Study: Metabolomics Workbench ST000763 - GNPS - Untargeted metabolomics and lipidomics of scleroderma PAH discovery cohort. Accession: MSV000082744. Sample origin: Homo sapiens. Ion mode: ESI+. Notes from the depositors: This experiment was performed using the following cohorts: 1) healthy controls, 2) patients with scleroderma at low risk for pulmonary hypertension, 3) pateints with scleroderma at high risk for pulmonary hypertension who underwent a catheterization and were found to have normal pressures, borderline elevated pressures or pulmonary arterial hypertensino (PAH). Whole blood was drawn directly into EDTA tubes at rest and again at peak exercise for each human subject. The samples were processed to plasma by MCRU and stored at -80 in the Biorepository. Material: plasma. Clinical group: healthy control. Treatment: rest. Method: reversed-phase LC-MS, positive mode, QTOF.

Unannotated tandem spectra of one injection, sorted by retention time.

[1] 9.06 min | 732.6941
[732.6967, 100]
[88.1131, 13]
[184.0726, 5]
[697.6010, 3]
[370.3538, 3]
[715.5842, 2]
[337.2726, 2]
[646.6465, 2]
[715.5158, 2]
[547.3400, 2]
[435.3819, 1]
[369.3458, 1]
[371.3558, 1]
[549.4765, 1]
[645.6087, 1]
[369.3641, 1]
[549.4949, 1]

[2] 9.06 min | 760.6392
[184.0730, 100]
[601.5170, 76]
[463.3754, 25]
[573.4853, 24]
[461.3642, 19]
[489.3910, 11]
[743.6152, 7]
[465.3982, 5]
[185.0776, 5]

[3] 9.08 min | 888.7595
[853.7272, 100]
[888.7591, 99]
[597.4877, 12]
[577.5195, 7]
[571.4700, 7]
[871.7271, 7]
[575.5001, 6]
[591.4892, 6]
[601.5135, 6]
[589.4779, 5]
[590.4875, 5]
[603.5271, 5]
[835.7144, 4]
[573.4890, 4]
[602.5223, 3]
[615.4921, 3]
[588.4749, 3]
[259.2062, 3]

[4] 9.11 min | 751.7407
[652.6588, 100]
[88.1127, 85]
[646.6467, 40]
[664.6656, 12]
[634.6419, 8]
[664.6325, 8]
[284.2919, 6]
[710.3782, 6]
[264.2699, 6]
[368.3802, 4]
[634.6607, 4]
[716.5871, 4]
[89.1157, 4]
[102.1293, 4]
[302.3004, 3]
[59.0634, 3]
[716.6110, 3]
[734.5876, 3]

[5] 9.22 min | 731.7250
[731.7247, 100]
[74.0987, 26]
[184.0726, 6]
[713.6966, 4]
[671.5876, 3]
[640.6078, 3]
[369.3515, 3]
[640.6422, 2]
[431.3781, 1]
[713.5499, 1]
[696.4690, 1]
[671.6232, 1]
[370.3569, 1]
[713.6235, 1]
[696.5714, 1]

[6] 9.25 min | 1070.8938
[680.6169, 100]
[413.2654, 90]
[663.4512, 3]
[414.2679, 2]
[789.5710, 2]

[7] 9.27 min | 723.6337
[723.6349, 100]
[88.1133, 36]
[636.6701, 16]
[688.6342, 10]
[59.0638, 7]
[608.5723, 7]
[339.2900, 4]
[660.6719, 4]
[268.3012, 3]
[663.4771, 3]
[678.6864, 3]
[424.3891, 3]
[423.3738, 2]
[660.6485, 2]
[663.4498, 2]
[706.5250, 2]
[618.6605, 2]
[286.3067, 2]
[340.2932, 2]
[688.6860, 2]
[607.3823, 2]
[264.2664, 1]

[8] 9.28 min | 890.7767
[890.7749, 100]
[855.7427, 88]
[577.5161, 28]
[599.5027, 21]
[573.4873, 14]
[617.5054, 8]
[837.7370, 8]
[873.7480, 8]
[591.4922, 7]
[576.5067, 6]
[593.5052, 6]
[616.5006, 6]
[592.5030, 5]
[261.2216, 5]
[603.5277, 5]
[575.5019, 4]
[590.4868, 4]
[601.5186, 3]
[615.4991, 2]
[805.6273, 2]

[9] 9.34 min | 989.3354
[989.3350, 100]
[908.5289, 19]
[954.5966, 11]
[894.5079, 7]
[100.1134, 7]
[954.6362, 5]
[929.4588, 5]
[954.7494, 5]
[924.5491, 4]
[824.4900, 4]
[907.5207, 3]
[953.4937, 3]
[864.5724, 3]
[844.5764, 3]
[101.1186, 2]
[929.4010, 2]
[929.6678, 2]
[920.5584, 2]
[806.4501, 2]
[971.4284, 1]
[971.5472, 1]
[929.2956, 1]

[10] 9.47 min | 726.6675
[726.6733, 100]
[88.1133, 10]
[691.6455, 5]
[509.4554, 4]
[481.4214, 4]
[453.3909, 3]
[495.4359, 2]
[467.4022, 2]
[523.4672, 2]
[709.4653, 1]
[509.4401, 1]
[667.4877, 1]
[337.2586, 1]
[685.4486, 1]
[666.6744, 1]
[543.4852, 1]
[95.0849, 1]
[427.3901, 1]
[427.4067, 1]
[409.3701, 1]
[285.2535, 1]
[523.4912, 1]

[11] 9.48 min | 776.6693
[776.6693, 100]
[575.5003, 27]
[553.5084, 16]
[552.5052, 13]
[503.4001, 11]
[502.3975, 8]
[477.3941, 4]
[505.4237, 4]
[479.4113, 4]
[501.3929, 3]
[551.5000, 3]
[716.4653, 3]
[758.7377, 2]
[522.5240, 2]
[519.4385, 2]
[494.4901, 2]
[547.4713, 1]
[741.7045, 1]
[520.5002, 1]
[603.5453, 1]
[759.6526, 1]
[540.5289, 1]

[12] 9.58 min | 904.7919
[605.5100, 100]
[819.6557, 85]
[631.5276, 52]
[846.6788, 51]
[603.5291, 44]
[575.5014, 43]
[822.6671, 42]
[88.1133, 40]
[631.4992, 36]
[869.7147, 34]
[627.4972, 33]
[184.0724, 32]
[591.5101, 32]
[617.5158, 29]
[887.6870, 26]
[623.4936, 25]
[805.7771, 25]
[887.7543, 22]
[607.4883, 21]
[606.5416, 21]
[589.5149, 21]
[844.6442, 21]

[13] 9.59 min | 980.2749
[980.2747, 100]
[429.0879, 12]
[503.1060, 10]
[355.0698, 8]
[963.7267, 7]
[281.0511, 7]
[341.0181, 3]
[221.0847, 3]
[963.2491, 2]
[415.0381, 2]
[295.1016, 1]
[207.0320, 1]
[369.1228, 1]
[655.4877, 1]
[147.0666, 1]
[291.2313, 1]

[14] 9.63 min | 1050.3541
[1050.3578, 100]
[88.1138, 24]
[184.0730, 13]
[822.6594, 6]
[1015.8163, 4]
[937.5668, 4]
[795.6470, 4]
[794.6510, 2]
[821.6624, 2]
[999.7827, 2]
[965.5966, 2]
[946.5345, 2]
[793.6681, 2]
[1015.5599, 2]
[937.5306, 2]
[101.1196, 1]
[955.5792, 1]
[100.1124, 1]
[990.4885, 1]

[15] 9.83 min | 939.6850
[939.6755, 100]
[88.1135, 12]
[628.5390, 5]
[922.7626, 3]
[604.5372, 2]
[627.5322, 2]
[578.5262, 2]
[659.4138, 1]
[577.5104, 1]
[630.5482, 1]
[602.5109, 1]
[661.4213, 1]
[89.1156, 1]
[637.4750, 1]
[659.3929, 1]
[325.2133, 1]
[873.7068, 1]
[640.4946, 1]
[879.6614, 1]
[599.5217, 1]
[657.3948, 1]
[603.5336, 1]

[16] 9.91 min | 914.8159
[914.8062, 100]
[88.1135, 39]
[603.5325, 33]
[601.5164, 14]
[897.7490, 9]
[615.4982, 2]
[599.4971, 2]
[911.8854, 1]
[88.0762, 1]

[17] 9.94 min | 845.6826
[548.4745, 100]
[828.7141, 94]
[600.5064, 93]
[550.4907, 86]
[574.4904, 76]
[572.4755, 71]
[547.4718, 67]
[549.4871, 54]
[546.4598, 45]
[599.5036, 44]
[573.4874, 40]
[571.4717, 37]
[576.5069, 30]
[545.4563, 26]
[602.5222, 22]
[810.7045, 19]
[575.5031, 14]
[261.2220, 10]
[601.5195, 9]
[262.2252, 5]
[843.0394, 5]
[263.2369, 4]

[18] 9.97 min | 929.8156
[929.8253, 100]
[102.1283, 14]
[912.7196, 3]
[742.6057, 2]
[771.5974, 2]
[103.1314, 2]
[787.5951, 2]
[864.5953, 2]
[771.6232, 1]
[883.7286, 1]
[649.6356, 1]
[818.5056, 1]
[74.0986, 1]
[832.5202, 1]
[648.6426, 1]
[894.6395, 1]
[100.1123, 1]
[658.5265, 1]
[658.5023, 1]
[649.5125, 1]
[743.6081, 1]

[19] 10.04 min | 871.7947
[576.5051, 100]
[854.7297, 98]
[598.4897, 89]
[574.4899, 70]
[575.5021, 63]
[597.4871, 48]
[573.4870, 41]
[578.5208, 29]
[550.4905, 28]
[572.4753, 26]
[600.5056, 26]
[836.7189, 17]
[549.4884, 17]
[602.5211, 15]
[577.5171, 15]
[571.4722, 13]
[599.5026, 12]
[261.2220, 11]
[313.2734, 9]
[601.5182, 6]
[337.2744, 6]
[243.2110, 6]

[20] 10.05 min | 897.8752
[880.7427, 100]
[600.5031, 74]
[602.5190, 71]
[598.4883, 65]
[599.5003, 51]
[601.5164, 48]
[597.4857, 43]
[624.5051, 19]
[576.5054, 19]
[862.7349, 17]
[575.5022, 11]
[574.4895, 9]
[626.5212, 9]
[623.5013, 8]
[261.2208, 8]
[604.5347, 5]
[573.4855, 5]
[894.8997, 5]
[337.2732, 5]
[339.2891, 5]
[262.2245, 4]
[263.2365, 4]

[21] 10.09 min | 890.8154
[890.8105, 100]
[88.1134, 37]
[577.5184, 12]
[873.7455, 5]
[603.5343, 4]
[575.5035, 4]
[887.9686, 1]

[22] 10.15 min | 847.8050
[574.4905, 100]
[550.4909, 71]
[576.5060, 67]
[573.4879, 59]
[549.4886, 42]
[552.5071, 38]
[548.4760, 36]
[602.5233, 35]
[575.5027, 34]
[830.7323, 33]
[551.5037, 22]
[547.4734, 21]
[578.5220, 13]
[601.5192, 12]
[812.7217, 10]
[604.5361, 6]
[577.5181, 6]
[261.2209, 4]
[313.2745, 4]
[845.0493, 3]
[263.2374, 3]
[524.4759, 3]

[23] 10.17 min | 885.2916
[885.2866, 100]
[580.8268, 33]
[581.8361, 20]
[866.8337, 18]
[612.8815, 17]
[867.8348, 11]
[613.8938, 9]
[877.7212, 9]
[586.5883, 6]
[564.5088, 5]
[563.5046, 5]
[264.2668, 4]
[868.7428, 4]
[579.8209, 4]
[597.4900, 3]
[586.4928, 3]
[611.8781, 3]
[587.5106, 3]
[589.5163, 3]
[585.4901, 3]
[575.4919, 3]
[590.5216, 2]

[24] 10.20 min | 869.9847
[855.7526, 100]
[598.4855, 84]
[553.5099, 80]
[578.5259, 70]
[597.4808, 48]
[586.5912, 47]
[782.5321, 41]
[264.2689, 40]
[548.4626, 34]
[598.5715, 24]
[265.2737, 24]
[596.4704, 24]
[573.4942, 23]
[266.2734, 16]
[782.5992, 14]
[184.0714, 13]
[588.5977, 12]
[113.1006, 5]
[88.1090, 5]

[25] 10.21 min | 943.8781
[88.1135, 100]
[89.1164, 11]
[632.5670, 2]

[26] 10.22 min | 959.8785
[877.7194, 100]
[102.1280, 13]
[103.1305, 5]
[116.1428, 4]
[872.8353, 2]
[430.3779, 2]

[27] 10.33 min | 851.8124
[577.5097, 100]
[578.5133, 93]
[576.5066, 53]
[552.5018, 52]
[553.5100, 46]
[551.4959, 46]
[554.5131, 34]
[579.5243, 24]
[550.4906, 22]
[580.5297, 21]
[575.5029, 13]
[606.5468, 9]
[605.5402, 8]
[834.7495, 7]
[549.4842, 7]
[604.5387, 4]

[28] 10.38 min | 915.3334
[915.3257, 100]
[611.8752, 75]
[610.8688, 72]
[612.8812, 56]
[613.8876, 26]
[609.8638, 11]
[614.8918, 4]
[912.4005, 2]

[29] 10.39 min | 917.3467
[612.8807, 100]
[917.3385, 89]
[613.8868, 76]
[611.8762, 25]
[614.8925, 18]
[914.4092, 3]

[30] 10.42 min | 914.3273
[914.3243, 100]
[610.8718, 39]
[611.8782, 38]
[609.8656, 34]
[612.8843, 18]
[613.8912, 7]
[608.8578, 4]
[895.8589, 4]
[614.8907, 1]

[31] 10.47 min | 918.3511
[918.3497, 100]
[613.8907, 85]
[614.8972, 15]
[612.8857, 15]

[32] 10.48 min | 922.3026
[922.3006, 100]
[88.1135, 3]
[616.8981, 2]
[615.8986, 1]
[617.9073, 1]
[633.8632, 1]
[577.5179, 1]

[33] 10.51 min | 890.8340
[593.5446, 100]
[591.5267, 95]
[603.5225, 70]
[590.5210, 64]
[575.4991, 61]
[617.5448, 56]
[592.5369, 54]
[602.5234, 48]
[589.5162, 25]
[873.7859, 23]
[601.5170, 17]
[605.5453, 15]
[577.5172, 14]
[604.5338, 14]
[616.5299, 12]
[576.5062, 10]
[872.8749, 8]
[588.5038, 7]
[855.7641, 6]
[578.5186, 6]
[619.5558, 6]

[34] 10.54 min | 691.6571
[370.3546, 100]
[369.3509, 83]
[674.5920, 4]
[161.1323, 3]
[147.1167, 3]
[243.2101, 2]
[135.1166, 2]
[175.1477, 2]

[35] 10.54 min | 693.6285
[371.3586, 100]
[370.3555, 71]
[693.6227, 57]
[372.3621, 37]
[369.3493, 27]
[676.6017, 4]
[147.1156, 3]
[244.2152, 2]

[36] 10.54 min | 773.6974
[773.7007, 100]
[100.1128, 28]
[184.0729, 9]
[344.2015, 8]
[101.1204, 2]
[632.6316, 1]
[101.1294, 1]
[101.1086, 1]

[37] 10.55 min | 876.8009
[577.5132, 100]
[603.5286, 82]
[876.7943, 58]
[578.5259, 26]
[605.5200, 25]
[859.7697, 23]
[579.2654, 19]
[575.4996, 18]
[579.5201, 9]
[265.2512, 8]
[578.9055, 8]
[579.4556, 7]
[873.9982, 6]
[579.0976, 5]
[339.2883, 5]
[605.1408, 5]
[313.2729, 3]
[239.2361, 3]
[247.2413, 2]
[601.6097, 2]
[551.5012, 2]

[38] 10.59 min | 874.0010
[576.5037, 100]
[600.5029, 75]
[575.5012, 68]
[856.7419, 43]
[574.4985, 36]
[599.5049, 36]
[602.5180, 23]
[577.5165, 13]
[601.5115, 12]
[574.5864, 11]
[786.6277, 10]
[578.5209, 8]
[369.3499, 7]
[573.4932, 7]
[576.6014, 6]
[184.0692, 6]
[601.5482, 5]
[577.4973, 5]
[856.8774, 5]
[617.6357, 4]
[369.3639, 4]
[616.6255, 4]

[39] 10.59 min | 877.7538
[578.5201, 100]
[604.5367, 93]
[577.5171, 74]
[603.5330, 63]
[576.5063, 45]
[580.5366, 40]
[575.5033, 27]
[579.5336, 24]
[860.7781, 12]
[606.5517, 6]
[874.9957, 4]
[265.2534, 4]
[605.5483, 3]
[552.5068, 3]

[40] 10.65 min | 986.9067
[986.9035, 100]
[102.1284, 14]
[88.1130, 2]
[100.1125, 1]

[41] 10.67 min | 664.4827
[369.3511, 100]
[629.5309, 19]
[367.3359, 13]
[664.4922, 11]
[552.3371, 9]
[563.4078, 8]
[161.1310, 7]
[608.3765, 7]
[608.3978, 6]
[577.4239, 6]
[496.2580, 6]
[221.1347, 6]
[215.1755, 4]
[646.5427, 4]
[629.5613, 4]
[203.1851, 3]
[133.0859, 3]
[287.2739, 2]
[257.2275, 2]
[551.3232, 2]
[243.2040, 2]

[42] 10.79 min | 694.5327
[579.5348, 100]
[694.5374, 19]
[370.3562, 11]
[371.3592, 7]
[369.3529, 4]

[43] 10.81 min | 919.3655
[919.3570, 100]
[614.8951, 47]
[613.8893, 26]
[909.7819, 4]
[615.8994, 2]
[619.5633, 2]
[612.8831, 2]
[591.5518, 1]

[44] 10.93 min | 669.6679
[370.3555, 100]
[369.3519, 72]
[161.1323, 3]
[147.1170, 2]

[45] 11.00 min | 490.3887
[490.3879, 100]
[100.1131, 67]
[370.3532, 8]
[391.2839, 7]
[88.1135, 5]
[83.0880, 5]
[455.3298, 3]
[370.3799, 2]
[369.3449, 2]
[233.2289, 1]

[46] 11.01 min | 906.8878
[605.5473, 100]
[607.5632, 70]
[633.5786, 39]
[577.5162, 31]
[579.5304, 5]
[635.5916, 3]
[549.4844, 3]
[889.8203, 2]

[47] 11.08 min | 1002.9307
[1002.9366, 100]
[901.8115, 25]
[88.1135, 6]
[900.8051, 3]
[925.8026, 2]
[100.1128, 2]
[943.7999, 2]
[986.0281, 2]
[937.8319, 1]
[917.7775, 1]
[953.9854, 1]
[968.0104, 1]
[967.0248, 1]
[961.8414, 1]
[580.5515, 1]
[986.0717, 1]
[937.7750, 1]

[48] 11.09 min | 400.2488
[88.1130, 100]
[400.2474, 45]
[383.2743, 8]
[383.3673, 6]
[383.2261, 5]
[102.1284, 5]
[271.1550, 5]
[74.0974, 2]
[339.9745, 2]
[383.2059, 2]
[382.3214, 2]

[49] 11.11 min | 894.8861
[607.5645, 100]
[579.5334, 57]

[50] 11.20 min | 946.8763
[946.8717, 100]
[673.6105, 12]
[647.5925, 10]
[577.5189, 10]
[649.6016, 9]
[575.5015, 3]
[605.5474, 3]
[645.5793, 2]
[88.1133, 1]
[675.6281, 1]
[549.4878, 1]
[578.5162, 1]
[929.8480, 1]
[579.5255, 1]
[646.5872, 1]
[689.6382, 1]
[871.7831, 1]
[369.3502, 1]
[547.4779, 1]
[911.9651, 1]
[648.5775, 1]
[943.8395, 1]

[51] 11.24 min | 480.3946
[480.3945, 100]
[88.1134, 92]
[89.1156, 40]
[90.1199, 4]
[463.3751, 2]

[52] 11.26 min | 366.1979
[279.0937, 100]
[88.1127, 63]
[366.1988, 28]
[331.2524, 10]
[201.0442, 10]
[265.1260, 5]
[324.2033, 3]
[282.1819, 3]
[223.1023, 3]
[324.1884, 2]
[102.1259, 2]

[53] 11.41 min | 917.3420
[917.3432, 100]
[612.8845, 44]
[613.8902, 25]
[611.8760, 3]
[614.8926, 2]

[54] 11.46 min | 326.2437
[88.1134, 100]
[326.2467, 98]
[239.1500, 12]
[309.2249, 11]
[89.1167, 6]
[265.9858, 6]
[102.1292, 5]
[265.9577, 5]
[309.1988, 3]
[127.0861, 3]
[242.1867, 2]
[225.1573, 2]

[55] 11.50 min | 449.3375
[449.3399, 100]
[59.0630, 43]
[102.1286, 3]
[350.3414, 3]
[88.1138, 2]
[366.1868, 1]
[366.2242, 1]

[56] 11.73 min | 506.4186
[116.1436, 100]
[506.4189, 33]
[88.1134, 13]
[102.1289, 3]

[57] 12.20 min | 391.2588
[149.0235, 100]
[167.0339, 13]
[279.1596, 8]
[71.0877, 3]
[113.1328, 3]
[261.1487, 2]

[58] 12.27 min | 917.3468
[917.3437, 100]
[612.8821, 48]
[613.8884, 27]
[611.8768, 4]
[614.8933, 2]

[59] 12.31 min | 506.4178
[116.1435, 100]
[506.4186, 34]
[88.1134, 13]
[102.1291, 3]

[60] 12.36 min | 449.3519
[59.0625, 100]
[102.1285, 5]
[350.3413, 5]
[88.1125, 3]
